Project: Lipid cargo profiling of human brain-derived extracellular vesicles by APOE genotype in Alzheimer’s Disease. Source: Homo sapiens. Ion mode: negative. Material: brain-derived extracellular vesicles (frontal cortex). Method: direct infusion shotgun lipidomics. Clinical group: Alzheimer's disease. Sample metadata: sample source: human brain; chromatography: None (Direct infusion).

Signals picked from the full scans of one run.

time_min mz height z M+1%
2.44 869.540 6.1e4 - -
2.44 580.364 5.3e4 - -
2.44 761.555 4.6e4 - -
2.44 896.531 4.5e4 - -
2.45 744.485 4.9e4 - -
2.45 768.959 4.6e4 - -
2.45 932.552 4.5e4 - -
2.45 680.380 4.1e4 - -
2.46 797.568 5.8e4 1 77
2.46 634.950 5.7e4 - -
2.46 681.505 5.3e4 - -
2.46 660.957 4.2e4 - -
2.46 590.953 4.0e4 - -
2.46 888.672 3.8e4 - -
2.49 690.947 4.0e4 - -
2.49 741.507 5.5e4 - -
2.49 986.937 4.5e4 - -
2.50 643.449 4.8e4 - -
2.50 617.949 4.5e4 - -
2.50 971.946 3.5e4 - -
2.53 666.364 3.7e4 - -
2.55 875.931 5.2e4 - -
2.55 805.544 4.9e4 - -
2.56 936.844 5.3e4 - -
2.56 678.437 5.2e4 - -
2.56 595.891 5.1e4 - -
2.56 854.584 4.8e4 - -
2.56 937.944 4.5e4 - -
2.56 914.642 4.5e4 - -
2.56 624.316 3.6e4 - -
2.56 790.942 3.5e4 - -
2.56 596.322 6.1e4 - -
2.56 583.289 6.0e4 - -
2.56 812.583 5.0e4 - -
2.56 560.456 4.9e4 - -
2.56 584.519 4.8e4 - -
2.56 588.332 4.8e4 - -
2.56 900.627 4.1e4 - -
2.57 694.959 4.6e4 - -
2.59 711.983 5.5e4 - -
2.60 809.940 5.3e4 - -
2.60 604.363 4.5e4 - -
2.60 865.506 4.5e4 - -
2.60 756.520 3.8e4 - -
2.61 874.657 4.7e4 - -
2.61 764.558 4.4e4 - -
2.61 858.930 3.9e4 - -
2.61 827.494 3.6e4 - -
2.62 793.561 4.3e4 - -
2.63 888.528 4.8e4 - -
2.63 692.417 4.3e4 - -
2.63 763.513 4.4e4 - -
2.64 721.505 5.9e4 - -
2.64 901.529 5.8e4 - -
2.64 864.653 5.5e4 - -
2.64 580.965 4.8e4 - -
2.64 842.552 4.0e4 - -
2.65 604.363 6.1e4 - -
2.65 654.561 4.9e4 - -
2.65 896.568 4.8e4 - -
2.65 797.535 4.8e4 - -
2.65 660.555 4.7e4 - -
2.65 795.575 4.6e4 - -
2.65 890.539 4.6e4 - -
2.65 576.332 4.5e4 - -
2.65 762.568 4.5e4 - -
2.65 935.551 4.4e4 - -
2.65 900.563 4.3e4 - -
2.65 608.287 4.3e4 - -
2.65 552.275 4.2e4 - -
2.65 843.523 3.8e4 - -
2.66 701.496 5.1e4 - -
2.67 887.613 4.6e4 - -
2.67 805.545 4.4e4 - -
2.67 842.485 4.2e4 - -
2.67 848.511 3.9e4 - -
2.69 828.579 4.7e4 - -
2.70 632.358 5.1e4 - -
2.70 678.437 4.9e4 - -
2.71 700.487 5.8e4 - -
2.71 853.849 5.7e4 - -
2.71 563.337 5.5e4 - -
2.71 925.929 4.6e4 - -
2.71 643.557 4.3e4 - -
2.72 903.547 5.6e4 - -
2.72 813.514 4.7e4 - -
2.72 701.998 4.2e4 - -
2.72 765.529 4.1e4 - -
2.72 841.544 3.7e4 - -
2.74 700.990 4.3e4 - -
2.74 660.956 4.3e4 - -
2.75 912.527 6.0e4 - -
2.75 810.495 5.6e4 - -
2.75 827.494 5.1e4 - -
2.75 591.405 5.0e4 - -
2.75 773.556 4.6e4 - -
2.75 580.965 3.6e4 - -
2.76 744.485 4.6e4 - -
2.76 858.662 5.6e4 - -
2.76 631.490 5.5e4 - -
2.76 787.857 5.3e4 - -
2.76 856.573 4.3e4 - -
2.76 658.528 4.3e4 - -
2.77 832.516 6.1e4 - -
2.78 871.519 5.5e4 - -
2.78 797.519 5.3e4 - -
2.78 888.527 5.3e4 - -
2.78 704.380 4.7e4 - -
2.78 624.955 4.4e4 - -
2.78 697.612 4.2e4 - -
2.78 768.959 4.0e4 - -
2.79 654.561 5.2e4 - -
2.79 777.565 4.9e4 - -
2.79 758.499 4.7e4 - -
2.79 842.554 4.6e4 - -
2.79 779.545 4.3e4 - -
2.80 797.568 5.6e4 - -
2.80 860.530 5.5e4 - -
2.80 606.343 5.3e4 - -
2.80 930.501 5.2e4 - -
2.80 690.947 4.9e4 - -
2.81 795.575 6.2e4 - -
2.81 583.289 5.7e4 - -
2.81 905.661 5.3e4 - -
2.81 604.364 5.1e4 - -
2.81 910.942 4.6e4 - -
2.81 742.499 4.2e4 - -
2.82 743.489 5.9e4 - -
2.82 888.671 5.5e4 - -
2.82 844.501 4.1e4 - -
2.83 868.501 5.6e4 - -
2.83 838.597 5.4e4 - -
2.83 864.652 5.3e4 - -
2.83 762.508 5.1e4 - -
2.83 585.491 5.6e4 - -
2.83 886.512 5.5e4 - -
2.83 732.411 5.4e4 - -
2.83 692.416 5.3e4 - -
2.83 660.555 5.3e4 - -
2.83 580.364 4.9e4 - -
2.83 652.349 4.8e4 - -
2.83 899.532 4.6e4 - -
2.84 751.511 5.9e4 - -
2.84 819.521 5.7e4 - -
2.84 596.322 4.8e4 - -
2.84 666.401 4.4e4 - -
2.85 661.549 4.7e4 - -
2.85 703.508 4.7e4 - -
2.85 911.568 4.5e4 - -
2.86 660.956 4.6e4 - -
2.88 840.506 5.9e4 - -
2.88 827.566 5.8e4 - -
2.88 618.343 4.8e4 - -
2.89 842.551 5.2e4 - -
2.89 643.557 5.1e4 - -
2.89 583.417 4.7e4 - -
2.90 648.354 6.1e4 - -
2.90 858.930 5.9e4 - -
2.90 776.945 5.8e4 - -
2.90 986.938 5.2e4 - -
2.90 646.374 5.1e4 - -
2.90 595.346 4.5e4 - -
2.90 722.516 4.3e4 - -
2.90 651.372 3.6e4 - -
2.90 595.891 5.8e4 - -
2.90 676.951 4.6e4 - -
2.90 694.958 4.1e4 - -
2.94 805.545 5.9e4 - -
2.94 648.390 4.6e4 - -
2.94 889.566 4.0e4 - -
2.95 904.559 5.2e4 - -
2.96 779.545 5.6e4 - -
2.96 825.935 5.4e4 - -
2.96 868.501 5.3e4 - -
2.96 701.496 5.3e4 - -
2.96 603.477 5.0e4 - -
2.96 865.581 5.0e4 - -
2.96 666.401 4.4e4 - -
2.96 855.525 4.0e4 - -
2.97 858.661 6.0e4 - -
2.97 886.511 4.9e4 - -
2.97 581.436 4.7e4 - -
2.97 838.395 4.4e4 - -
2.97 868.609 5.6e4 - -
2.97 698.288 5.6e4 - -
2.97 799.535 4.9e4 - -
2.97 744.484 4.7e4 - -
2.97 710.954 4.5e4 - -
2.98 794.953 4.7e4 - -
2.99 958.924 6.1e4 - -
2.99 818.585 5.7e4 - -
2.99 718.396 5.7e4 - -
2.99 575.483 5.6e4 - -
2.99 660.390 5.4e4 - -
2.99 811.571 5.3e4 - -
2.99 845.539 5.2e4 - -
2.99 954.845 5.1e4 - -
2.99 872.568 5.1e4 - -
2.99 660.555 4.9e4 - -
2.99 797.519 4.9e4 - -
2.99 613.543 4.8e4 - -
3.00 824.664 5.5e4 - -
3.00 864.653 5.5e4 - -
3.00 764.559 5.1e4 - -
3.00 780.535 4.5e4 - -
3.00 654.561 4.1e4 - -
3.03 751.510 5.1e4 - -
3.03 658.528 4.8e4 - -
3.04 827.493 4.5e4 - -
3.05 583.288 5.3e4 - -
3.05 912.527 5.2e4 - -
3.05 742.499 5.0e4 - -
3.05 910.941 4.6e4 - -
3.06 626.953 5.8e4 - -
3.08 688.385 3.8e4 - -
3.09 701.496 5.6e4 - -
3.09 660.956 5.4e4 - -
3.09 613.542 5.3e4 - -
3.09 743.489 5.1e4 - -
3.09 675.943 4.8e4 - -
3.11 690.364 5.8e4 - -
3.11 660.555 5.6e4 - -
3.11 604.364 5.2e4 - -
3.11 844.501 5.0e4 - -
3.11 809.534 4.4e4 - -
3.11 888.527 5.9e4 - -
3.11 732.412 5.9e4 - -
3.11 801.514 5.8e4 - -
3.11 769.268 5.5e4 - -
3.11 810.495 5.5e4 - -
3.11 558.404 5.4e4 - -
3.11 838.395 4.9e4 - -
3.11 896.567 4.9e4 - -
3.11 904.558 4.8e4 - -
3.11 812.583 4.7e4 - -
3.11 961.485 4.6e4 - -
3.11 855.560 4.5e4 - -
3.11 986.938 4.4e4 - -
3.12 769.504 6.1e4 - -
3.12 585.490 6.1e4 - -
3.12 797.535 6.0e4 - -
3.12 752.561 5.6e4 - -
3.12 704.380 5.6e4 - -
3.12 690.947 5.0e4 - -
3.12 874.511 4.9e4 - -
3.12 703.509 4.5e4 - -
3.13 764.558 4.0e4 - -
3.14 911.568 5.1e4 - -
3.14 943.806 4.8e4 - -
3.14 903.547 4.6e4 - -
3.15 947.517 4.6e4 - -
3.17 864.654 4.6e4 - -
3.17 768.960 4.2e4 - -
3.17 676.950 5.7e4 - -
3.18 811.571 4.7e4 - -
3.18 757.504 4.3e4 - -
3.18 756.520 4.0e4 - -
3.19 595.389 5.9e4 - -
3.19 620.421 5.1e4 - -
3.19 865.657 4.5e4 - -
3.21 794.952 5.4e4 - -
3.21 840.505 4.8e4 - -
3.21 858.551 4.0e4 - -
3.22 971.946 5.5e4 - -
3.22 797.519 5.4e4 - -
3.22 824.664 5.1e4 - -
3.22 888.671 4.8e4 - -
3.22 899.532 4.7e4 - -
3.22 594.883 4.2e4 - -
3.23 700.487 5.9e4 - -
3.23 838.395 5.2e4 - -
3.23 775.938 5.0e4 - -
3.23 654.561 4.3e4 - -
3.24 608.287 5.0e4 - -
3.26 886.512 6.0e4 - -
3.26 947.517 5.5e4 - -
3.26 903.546 5.3e4 - -
3.26 681.580 4.3e4 - -
3.26 576.332 4.2e4 - -
3.27 811.571 5.7e4 - -
3.27 827.565 4.4e4 - -
3.27 905.661 4.2e4 - -
3.27 975.786 4.0e4 - -
3.28 860.531 5.9e4 - -
3.28 930.502 5.6e4 - -
3.28 624.353 4.9e4 - -
3.29 606.343 5.8e4 - -
3.29 841.545 5.3e4 - -
3.29 805.505 4.1e4 - -
3.30 825.310 5.9e4 - -
3.30 904.558 5.4e4 - -
3.30 896.568 4.2e4 - -
3.31 675.943 4.2e4 - -
3.31 758.500 5.8e4 - -
3.31 721.505 4.7e4 - -
3.31 610.374 3.6e4 - -
3.32 890.540 6.1e4 - -
3.32 581.459 5.8e4 - -
3.32 662.369 5.4e4 - -
3.32 709.442 5.3e4 - -
3.32 769.268 5.0e4 - -
3.32 874.656 4.9e4 - -
3.32 579.214 4.9e4 - -
3.32 842.485 4.8e4 - -
3.32 692.416 4.8e4 - -
3.32 805.524 4.2e4 - -
3.32 777.565 4.2e4 - -
3.33 654.306 5.9e4 - -
3.33 764.559 5.4e4 - -
3.33 728.563 5.3e4 - -
3.33 580.364 5.3e4 - -
3.33 795.520 4.8e4 - -
3.33 710.624 4.7e4 3 102
3.33 914.642 4.1e4 - -
3.34 828.579 5.7e4 - -
3.34 722.515 5.3e4 - -
3.34 743.489 4.8e4 - -
3.34 681.505 4.7e4 - -
3.34 869.539 4.6e4 - -
3.34 654.561 4.2e4 - -
3.35 706.396 5.8e4 - -
3.35 842.553 5.7e4 - -
3.35 704.380 5.0e4 - -
3.35 887.613 4.6e4 - -
3.36 905.660 4.3e4 - -
3.37 583.288 6.1e4 - -
3.37 739.535 5.2e4 - -
3.37 818.584 4.5e4 - -
3.39 981.558 5.5e4 - -
3.39 868.610 5.2e4 - -
3.39 733.260 4.4e4 - -
3.40 632.358 3.7e4 - -
3.41 846.642 4.9e4 - -
3.41 852.541 4.9e4 - -
3.41 604.364 4.9e4 - -
3.42 751.510 5.1e4 - -
3.42 920.946 4.7e4 - -
3.44 727.494 6.2e4 - -
3.44 752.563 5.6e4 - -
3.44 595.890 5.3e4 - -
3.44 670.593 4.8e4 - -
3.44 827.493 4.8e4 - -
3.44 584.519 4.8e4 - -
3.45 768.959 5.7e4 - -
3.45 828.578 5.6e4 - -
3.45 769.505 5.2e4 - -
3.45 676.950 5.1e4 - -
3.45 794.953 5.0e4 - -
3.45 874.548 4.9e4 - -
3.45 749.515 4.9e4 - -
3.45 660.390 4.5e4 - -
3.45 844.500 4.4e4 - -
3.45 704.380 3.9e4 - -
3.45 888.671 4.8e4 - -
3.45 879.610 4.5e4 - -
3.45 776.964 4.5e4 - -
3.45 588.332 4.0e4 - -
3.46 971.946 5.1e4 - -
3.46 729.018 4.0e4 - -
3.47 699.982 5.6e4 - -
3.47 876.672 4.1e4 - -
3.48 825.934 5.1e4 - -
3.48 778.519 4.9e4 - -
3.48 764.559 4.8e4 - -
3.48 718.396 4.8e4 - -
3.48 701.998 4.5e4 - -
3.48 842.485 4.3e4 - -
3.49 725.940 6.1e4 - -
3.49 678.437 5.6e4 - -
3.49 660.555 5.4e4 - -
3.49 722.515 4.5e4 - -
3.52 660.957 4.8e4 - -
3.52 838.395 4.7e4 - -
3.52 903.547 4.5e4 - -
3.52 914.642 4.4e4 - -
3.52 606.343 4.0e4 - -
3.53 684.609 6.0e4 - -
3.53 648.390 5.6e4 - -
3.53 824.665 4.6e4 - -
3.53 839.530 4.6e4 - -
3.53 874.511 4.4e4 - -
3.53 608.287 4.4e4 - -
3.55 865.581 5.6e4 - -
3.55 806.613 5.4e4 - -
3.55 947.517 5.4e4 - -
3.55 711.983 5.4e4 - -
3.55 818.584 5.3e4 - -
3.55 701.533 4.9e4 - -
3.55 710.624 4.7e4 - -
3.56 858.552 5.3e4 - -
3.56 888.671 5.1e4 - -
3.56 596.322 4.6e4 - -
3.56 565.335 4.4e4 - -
3.56 742.500 4.4e4 - -
3.57 666.401 5.1e4 - -
3.57 627.478 4.2e4 - -
3.58 583.289 5.6e4 - -
3.58 801.514 5.6e4 - -
3.58 595.389 5.0e4 - -
3.59 827.566 5.2e4 - -
